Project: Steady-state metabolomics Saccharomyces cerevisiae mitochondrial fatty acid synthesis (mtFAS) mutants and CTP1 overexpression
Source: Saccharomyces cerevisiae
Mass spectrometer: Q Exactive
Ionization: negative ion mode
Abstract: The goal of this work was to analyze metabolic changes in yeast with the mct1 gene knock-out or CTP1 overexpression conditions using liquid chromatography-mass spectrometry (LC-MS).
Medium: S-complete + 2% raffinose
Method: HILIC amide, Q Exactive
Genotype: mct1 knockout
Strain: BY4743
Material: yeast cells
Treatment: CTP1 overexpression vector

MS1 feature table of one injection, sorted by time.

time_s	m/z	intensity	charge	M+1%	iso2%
611	203.029	3.1e6	-	-	-
611	412.087	3.1e6	-	-	-
612	129.020	1.5e7	-	-	-
612	72.009	9.6e6	-	-	-
612	117.020	7.1e6	-	-	-
614	147.030	1.5e7	-	-	-
614	129.020	1.1e7	-	-	-
614	116.929	6.2e6	-	-	-
614	115.921	3.1e6	-	-	-
615	91.030	5.1e6	-	-	-
615	132.057	4.3e6	-	-	-
615	83.025	4.1e6	-	-	-
615	134.036	3.3e6	-	-	-
616	74.025	1.7e7	-	-	-
616	147.030	1.1e7	1	6	6
616	85.004	3.6e6	-	-	-
616	91.030	7.5e6	-	-	-
616	132.057	6.5e6	-	-	-
616	83.025	6.3e6	-	-	-
616	134.036	4.3e6	1	6	-
616	120.057	4.2e6	-	-	-
616	145.052	3.9e6	-	-	-
616	148.052	3.7e6	-	-	-
616	171.068	3.6e6	-	-	-
616	122.036	3.4e6	-	-	-
616	105.046	3.4e6	-	-	-
616	124.052	3.1e6	-	-	-
616	136.052	3.1e6	-	-	-
618	287.054	1.2e7	1	10	2
618	74.025	1.1e7	-	-	-
618	129.020	6.2e6	-	-	-
618	72.009	5.3e6	-	-	-
618	261.073	3.4e6	-	-	-
618	85.004	3.1e6	-	-	-
619	116.929	6.8e6	-	-	-
619	147.030	1.0e7	1	5	-
621	91.030	4.4e6	-	-	-
621	83.025	3.6e6	-	-	-
621	132.057	3.3e6	-	-	-
623	72.009	3.5e6	-	-	-
625	454.193	6.4e6	1	21	-
627	242.080	9.5e6	1	8	-
628	74.025	1.8e7	-	-	-
629	74.027	3.2e6	-	-	-
630	454.193	7.5e6	-	-	-
631	696.144	3.4e6	1	30	8
631	472.149	3.1e6	-	-	-
631	74.027	3.1e6	-	-	-
632	117.020	7.0e6	-	-	-
632	175.061	1.3e7	1	7	-
632	129.020	8.4e6	1	6	-
632	136.892	6.3e6	-	-	-
632	115.921	3.3e6	-	-	-
632	454.193	1.1e7	1	22	4
632	249.055	4.5e6	-	-	-
632	377.086	4.4e6	-	-	-
632	472.149	3.9e6	1	24	-
632	194.906	3.8e6	-	-	-
633	404.104	8.0e6	-	-	-
636	164.039	9.7e6	-	-	-
636	71.014	5.9e6	-	-	-
638	71.014	6.3e6	-	-	-
638	128.036	1.1e7	-	-	-
639	118.051	9.5e6	1	5	-
639	164.039	8.6e6	-	-	-
640	664.118	4.9e6	1	29	6
640	696.144	7.9e6	1	23	7
640	454.193	6.4e6	-	-	-
642	74.025	1.8e7	-	-	-
643	128.039	4.9e6	-	-	-
643	91.030	8.1e6	-	-	-
643	83.025	5.7e6	-	-	-
643	132.057	5.7e6	-	-	-
643	105.046	3.4e6	-	-	-
643	120.057	3.3e6	-	-	-
643	134.036	3.1e6	-	-	-
644	331.948	6.7e6	-	-	-
644	441.034	9.3e6	-	-	-
644	115.921	3.3e6	-	-	-
644	696.144	1.1e7	1	27	7
645	467.117	1.2e7	1	18	-
645	472.149	4.1e6	1	25	-
645	429.016	4.0e6	-	-	-
645	267.011	3.2e6	-	-	-
645	454.193	8.3e6	1	22	-
645	489.165	5.3e6	-	-	-
645	483.116	5.0e6	-	-	-
645	263.071	3.5e6	-	-	-
645	249.055	3.0e6	-	-	-
646	71.014	1.3e7	-	-	-
646	89.025	5.9e6	-	-	-
646	411.005	5.7e6	1	20	5
646	351.039	4.1e6	1	12	-
646	72.993	3.2e6	-	-	-
647	382.100	6.8e6	-	-	-
647	499.076	3.8e6	-	-	-
648	91.030	4.9e6	-	-	-
648	83.025	3.8e6	-	-	-
650	664.118	1.4e7	1	25	-
651	134.018	8.8e6	-	-	-
651	89.025	4.2e6	-	-	-
651	129.039	1.5e7	-	-	-
651	183.971	1.2e7	-	-	-
651	487.178	8.3e6	1	24	5
651	454.193	7.6e6	1	23	6
651	245.971	5.4e6	-	-	-
651	441.034	3.7e6	-	-	-
652	467.117	5.9e6	-	-	-
652	297.022	4.4e6	1	11	10
652	499.076	3.6e6	1	26	-
652	472.149	3.3e6	-	-	-
653	664.118	1.9e7	1	23	-
653	127.052	1.3e7	-	-	-
653	315.081	9.4e6	1	12	-
653	382.100	9.1e6	-	-	-
653	71.014	9.1e6	-	-	-
653	696.144	8.5e6	-	-	-
653	331.055	3.1e6	1	14	-
654	133.018	1.5e7	-	-	-
654	304.013	7.9e6	-	-	-
654	368.958	6.7e6	1	16	6
655	91.030	3.5e6	-	-	-
656	386.969	1.3e7	-	-	-
656	488.162	7.8e6	-	-	-
656	132.030	7.3e6	-	-	-
656	174.970	6.3e6	-	-	-
656	146.051	5.5e6	-	-	-
656	245.971	4.0e6	-	-	-
656	275.022	1.1e7	-	-	-
656	100.934	7.9e6	-	-	-
657	115.921	6.5e6	-	-	-
657	127.052	1.8e7	1	6	-
657	134.018	7.2e6	-	-	-
658	146.065	4.5e6	1	17	-
658	91.030	4.6e6	-	-	-
658	186.077	4.3e6	-	-	-
658	132.057	4.3e6	-	-	-
658	145.052	3.2e6	-	-	-
659	85.030	6.3e6	-	-	-
659	171.068	4.3e6	-	-	-
659	157.052	4.2e6	-	-	-
659	120.057	4.1e6	-	-	-
659	131.037	3.9e6	-	-	-
659	134.036	3.3e6	-	-	-
659	90.010	3.1e6	-	-	-
659	368.958	4.9e6	-	-	-
659	292.978	3.3e6	-	-	-
660	308.992	1.6e7	-	-	-
660	275.021	8.1e6	-	-	-
660	125.036	4.0e6	-	-	-
660	173.009	3.0e6	-	-	-
661	304.013	1.2e7	-	-	-
661	183.971	1.2e7	1	5	-
661	303.029	6.4e6	-	-	-
661	103.060	6.2e6	-	-	-
661	112.938	5.5e6	-	-	-
661	100.934	4.2e6	-	-	-
661	331.055	3.3e6	-	-	-
661	147.043	3.1e6	-	-	-
661	113.036	6.5e6	-	-	-
661	454.193	4.2e6	-	-	-
662	696.144	1.5e7	1	26	7
662	246.043	1.1e7	-	-	-
662	315.081	1.0e7	1	12	-
662	272.089	8.3e6	-	-	-
662	114.020	7.7e6	-	-	-
662	174.970	6.4e6	-	-	-
662	115.921	6.2e6	-	-	-
662	245.971	4.8e6	-	-	-
662	288.066	4.7e6	1	11	-
662	262.002	4.3e6	-	-	-
662	254.078	3.4e6	-	-	-
662	133.018	1.3e7	1	6	-
662	112.938	7.8e6	-	-	-
663	91.030	3.5e6	-	-	-
663	98.025	4.4e6	-	-	-
663	101.025	4.0e6	-	-	-
663	185.057	3.7e6	-	-	-
663	335.003	3.3e6	-	-	-
663	117.020	3.3e6	-	-	-
665	262.002	4.1e6	-	-	-
665	112.938	9.9e6	-	-	-
665	74.025	9.8e6	-	-	-
665	308.992	9.5e6	-	-	-
665	129.020	8.2e6	-	-	-
665	85.030	6.3e6	-	-	-
665	173.009	4.6e6	-	-	-
665	245.046	3.8e6	-	-	-
665	100.934	3.2e6	-	-	-
666	128.039	1.7e7	-	-	-
667	289.997	5.9e6	-	-	-
667	336.001	4.8e6	-	-	-
667	116.007	4.0e6	-	-	-
667	358.032	3.1e6	-	-	-
667	115.921	5.6e6	-	-	-
667	132.025	4.6e6	-	-	-
667	301.065	3.9e6	1	14	-
668	134.035	4.9e6	-	-	-
668	132.025	5.1e6	-	-	-
669	83.025	3.5e6	-	-	-
669	95.025	4.3e6	1	8	-
669	190.036	3.3e6	-	-	-
669	171.068	3.3e6	-	-	-
670	91.030	4.9e6	-	-	-
670	120.057	3.5e6	-	-	-
671	115.921	5.3e6	-	-	-
671	113.036	1.8e7	-	-	-
672	344.017	1.3e7	-	-	-
672	321.985	1.0e7	-	-	-
672	320.987	7.3e6	-	-	-
672	287.049	6.1e6	-	-	-
672	72.009	5.1e6	-	-	-
672	345.014	4.7e6	-	-	-
672	343.019	1.3e7	-	-	-
673	290.981	8.3e6	-	-	-
673	308.992	4.2e6	-	-	-
673	71.014	1.5e7	1	5	-
673	129.020	1.2e7	-	-	-
674	86.025	3.0e6	-	-	-
674	173.009	7.6e6	-	-	-
674	345.014	4.3e6	1	19	-
675	133.018	5.6e6	-	-	-
675	91.030	6.0e6	-	-	-
675	83.025	4.0e6	-	-	-
676	88.043	8.4e6	-	-	-
676	130.088	4.5e6	-	-	-
677	129.020	1.8e7	-	-	-
677	85.030	1.5e7	-	-	-
677	91.030	3.2e6	-	-	-
677	132.057	3.9e6	-	-	-
677	88.043	9.3e6	-	-	-
677	274.961	6.7e6	-	-	-
679	104.036	1.8e7	-	-	-
679	113.036	1.5e7	-	-	-
680	129.020	1.8e7	-	-	-
680	85.030	1.5e7	-	-	-
680	158.010	1.4e7	-	-	-
680	157.026	7.0e6	-	-	-
680	111.009	4.9e6	-	-	-
682	366.048	3.2e6	-	-	-
683	113.036	1.1e7	-	-	-
683	173.009	1.5e7	1	6	-
683	85.030	1.4e7	-	-	-
683	111.009	4.9e6	-	-	-
684	132.026	6.7e6	-	-	-
684	361.138	3.8e6	1	19	-
684	388.149	3.2e6	-	-	-
684	389.133	1.3e7	1	14	4
684	432.139	6.0e6	-	-	-
685	88.044	4.7e6	-	-	-
686	411.165	4.1e6	1	19	-
686	299.101	8.8e6	-	-	-
687	104.036	8.0e6	-	-	-
688	302.101	5.0e6	1	13	-
688	113.036	7.1e6	-	-	-
689	365.051	5.8e6	-	-	-
692	113.036	7.2e6	-	-	-
693	132.034	1.3e7	-	-	-
697	132.034	1.8e7	-	-	-
698	113.036	4.5e6	-	-	-
698	117.020	4.3e6	-	-	-
698	98.025	3.3e6	-	-	-
701	113.036	4.5e6	-	-	-
701	128.039	4.0e6	-	-	-
701	131.046	5.7e6	-	-	-
701	267.963	4.9e6	-	-	-
701	347.087	4.8e6	1	16	8
701	169.986	4.7e6	1	6	-
701	93.046	4.6e6	-	-	-
701	137.036	4.0e6	1	11	-
703	267.963	5.1e6	1	8	13
703	93.046	4.4e6	1	5	-
703	214.049	9.1e6	1	6	1
703	137.036	4.0e6	-	-	-
703	113.036	3.7e6	-	-	-
704	115.004	1.7e7	1	5	-
704	156.991	1.3e7	-	-	-
706	175.036	1.3e7	1	5	-
707	274.961	3.6e6	-	-	-
707	196.885	3.3e6	-	-	-
708	174.937	8.6e6	-	-	-
708	116.929	3.9e6	-	-	-
708	79.957	3.5e6	-	-	-
708	134.916	3.6e6	-	-	-
709	330.870	9.1e6	-	-	-
709	232.892	9.0e6	-	-	-
709	482.674	5.2e6	-	-	-
709	310.793	5.0e6	-	-	-
710	504.730	1.4e7	-	-	-
710	406.762	1.3e7	-	-	-
710	444.718	1.0e7	-	-	-
710	640.653	9.0e6	-	-	-
710	542.686	6.9e6	-	-	-
710	506.727	5.0e6	-	-	-
710	642.651	4.9e6	1	5	-
710	79.957	4.4e6	-	-	-
710	408.759	4.2e6	-	-	-
710	446.716	4.0e6	-	-	-
710	580.641	3.3e6	-	-	-
710	544.683	3.3e6	-	-	-
713	330.870	7.8e6	-	-	-
713	259.839	4.7e6	-	-	-
713	270.839	1.1e7	-	-	-
713	79.957	6.4e6	-	-	-
713	370.803	4.6e6	-	-	-
713	161.046	4.0e6	-	-	-
714	97.960	6.1e6	-	-	-
714	174.937	5.2e6	-	-	-
714	176.917	3.1e6	-	-	-
716	194.937	3.1e6	-	-	-
717	79.957	1.1e7	-	-	-
717	132.030	7.0e6	-	-	-
718	79.957	9.3e6	-	-	-
718	154.062	4.1e6	-	-	-
719	259.839	4.8e6	-	-	-
719	98.959	4.4e6	-	-	-
719	196.923	1.1e7	-	-	-
719	440.079	9.8e6	1	24	-
719	174.937	5.3e6	-	-	-
719	133.014	4.7e6	-	-	-
719	575.009	3.7e6	1	27	-
720	176.917	5.7e6	-	-	-
720	606.074	3.7e6	-	-	-
720	234.880	1.9e7	-	-	-
720	97.960	9.3e6	-	-	-
720	310.792	6.2e6	-	-	-
720	402.133	4.2e6	1	24	-
720	384.115	3.7e6	-	-	-
721	95.953	1.9e7	-	-	-
722	194.934	3.6e6	-	-	-
722	133.014	3.3e6	-	-	-
722	97.961	7.9e6	-	-	-
722	477.032	7.8e6	-	-	-
722	387.114	6.0e6	-	-	-
723	650.911	3.2e6	-	-	-
723	612.955	6.5e6	1	20	30
726	780.571	3.2e6	-	-	-
726	194.937	5.4e6	-	-	-
727	406.772	3.7e6	-	-	-
728	582.638	3.6e6	-	-	-
729	330.870	7.8e6	-	-	-
729	482.674	6.7e6	-	-	-
729	580.641	6.7e6	-	-	-
729	270.839	1.7e7	-	-	-
729	310.793	9.3e6	-	-	-
729	446.715	7.5e6	-	-	-
729	272.837	3.5e6	-	-	-
730	408.759	8.7e6	-	-	-
730	542.686	1.9e7	-	-	-
730	232.893	1.2e7	-	-	-
730	484.672	3.6e6	-	-	-
730	544.683	8.6e6	-	-	-
730	444.718	1.8e7	-	-	-
731	776.576	1.5e7	-	-	-
731	678.609	6.0e6	-	-	-
731	914.497	4.4e6	-	-	-
731	680.606	4.1e6	-	-	-
731	79.957	1.6e7	-	-	-
731	644.648	4.8e6	-	-	-
731	234.888	3.8e6	-	-	-
732	912.500	5.3e6	-	-	-
732	233.883	5.0e6	-	-	-
733	508.723	4.3e6	-	-	-
733	778.574	1.0e7	-	-	-
735	98.965	1.5e7	-	-	-
735	176.917	1.1e7	-	-	-
736	79.957	1.8e7	-	-	-
736	715.870	3.8e6	-	-	-
736	330.842	3.0e6	-	-	-
736	97.960	1.3e7	-	-	-
736	579.946	4.5e6	-	-	-
737	195.927	3.7e6	-	-	-
738	259.839	5.4e6	-	-	-
738	138.971	5.7e6	-	-	-
739	174.937	3.9e6	-	-	-
740	700.971	3.8e6	1	23	-
740	477.032	3.8e6	1	15	-
740	481.979	3.3e6	-	-	-
741	387.114	5.5e6	-	-	-
741	216.909	5.5e6	-	-	-
741	308.795	3.4e6	-	-	-
742	603.004	9.1e6	1	21	9
743	134.047	8.6e6	-	-	-
743	156.991	3.9e6	-	-	-
744	422.954	7.2e6	1	19	6
744	113.025	4.2e6	-	-	-
745	115.004	5.5e6	1	5	-
745	133.014	1.8e7	1	5	-
745	441.034	7.3e6	1	21	-
745	333.059	1.2e7	1	10	3
746	132.030	6.8e6	1	6	-
746	558.113	3.5e6	-	-	-
746	154.062	7.0e6	-	-	-
746	300.049	4.7e6	1	11	-
746	444.118	3.5e6	-	-	-
747	460.146	6.1e6	1	22	-
747	688.172	4.3e6	1	28	-
747	662.102	9.3e6	-	-	-
747	511.106	5.8e6	1	20	-
748	216.919	3.7e6	-	-	-
